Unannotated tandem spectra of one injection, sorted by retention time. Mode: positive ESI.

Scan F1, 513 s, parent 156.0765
[110.0714 ... 100, 112.0869 ... 5, 113.0710 ... 4, 114.0662 ... 27, 114.0916 ... 4, 114.1032 ... 7, 115.0503 ... 5, 138.1019 ... 4, 139.0740 ... 53, 139.1228 ... 5, 156.0794 ... 18]

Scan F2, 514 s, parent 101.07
[101.0348 ... 49, 101.0713 ... 100, 101.1076 ... 43]

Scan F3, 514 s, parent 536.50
[167.0549 ... 3, 250.2522 ... 8, 256.2638 ... 4, 262.2523 ... 100, 264.2677 ... 4, 280.2628 ... 15, 299.0613 ... 13, 344.9754 ... 3]

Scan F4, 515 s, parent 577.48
[227.2001 ... 100, 228.2035 ... 67, 321.2390 ... 19, 577.4799 ... 63]

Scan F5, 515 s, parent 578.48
[115.9968 ... 4, 117.9505 ... 4, 157.8693 ... 4, 227.2003 ... 83, 228.2036 ... 85, 229.2067 ... 43, 270.8083 ... 5, 316.7420 ... 5, 321.2375 ... 5, 322.2428 ... 20, 425.8474 ... 5, 578.4868 ... 100]

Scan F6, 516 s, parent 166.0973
[111.0915 ... 2, 115.9641 ... 4, 124.0869 ... 100, 125.0709 ... 11, 125.0820 ... 6, 142.9669 ... 4, 148.0862 ... 5, 148.1117 ... 14, 166.0972 ... 57]

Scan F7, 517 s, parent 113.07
[113.0600 ... 23, 113.0712 ... 48, 113.0836 ... 13, 113.0903 ... 71, 113.1074 ... 100]

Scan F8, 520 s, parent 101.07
[101.0347 ... 72, 101.0713 ... 100, 101.0791 ... 17, 101.1075 ... 52]

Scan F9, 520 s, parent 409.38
[107.0856 ... 27, 109.1013 ... 93, 111.1169 ... 26, 119.0856 ... 17, 121.1012 ... 42, 123.1168 ... 62, 133.1011 ... 16, 135.1167 ... 50, 137.1323 ... 100, 147.1163 ... 26, 149.1321 ... 66, 161.1321 ... 23, 163.1478 ... 32, 175.1476 ... 18, 177.1633 ... 37, 191.1788 ... 38, 203.1791 ... 40, 205.1948 ... 40, 217.1949 ... 24, 229.1941 ... 14, 231.2103 ... 91, 243.2096 ... 13, 245.2258 ... 20, 257.2254 ... 27, 259.2419 ... 45, 271.2412 ... 53, 285.2580 ... 23, 409.3836 ... 63]

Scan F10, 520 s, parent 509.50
[225.2327 ... 2, 226.2162 ... 5, 253.2632 ... 22, 254.2471 ... 97, 271.2737 ... 15, 281.2943 ... 21, 282.2784 ... 100, 299.3050 ... 13, 310.3098 ... 6]

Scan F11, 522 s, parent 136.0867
[107.0606 ... 1, 109.0110 ... 2, 109.0761 ... 28, 119.0604 ... 6, 121.1013 ... 7, 136.0867 ... 100]

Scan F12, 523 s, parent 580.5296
[121.1015 ... 6, 245.2276 ... 3, 250.2521 ... 13, 262.2524 ... 100, 280.2621 ... 14]

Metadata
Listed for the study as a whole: Homo sapiens, Felis catus
Instrument: qExactive
Preparation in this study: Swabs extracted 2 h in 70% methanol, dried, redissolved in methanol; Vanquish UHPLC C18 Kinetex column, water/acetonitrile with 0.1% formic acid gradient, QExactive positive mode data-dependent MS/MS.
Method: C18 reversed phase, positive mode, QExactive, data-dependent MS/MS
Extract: 70% methanol swab extract
Dataset: Fermentation Festival Samples GNPS
Tags: Fermentation
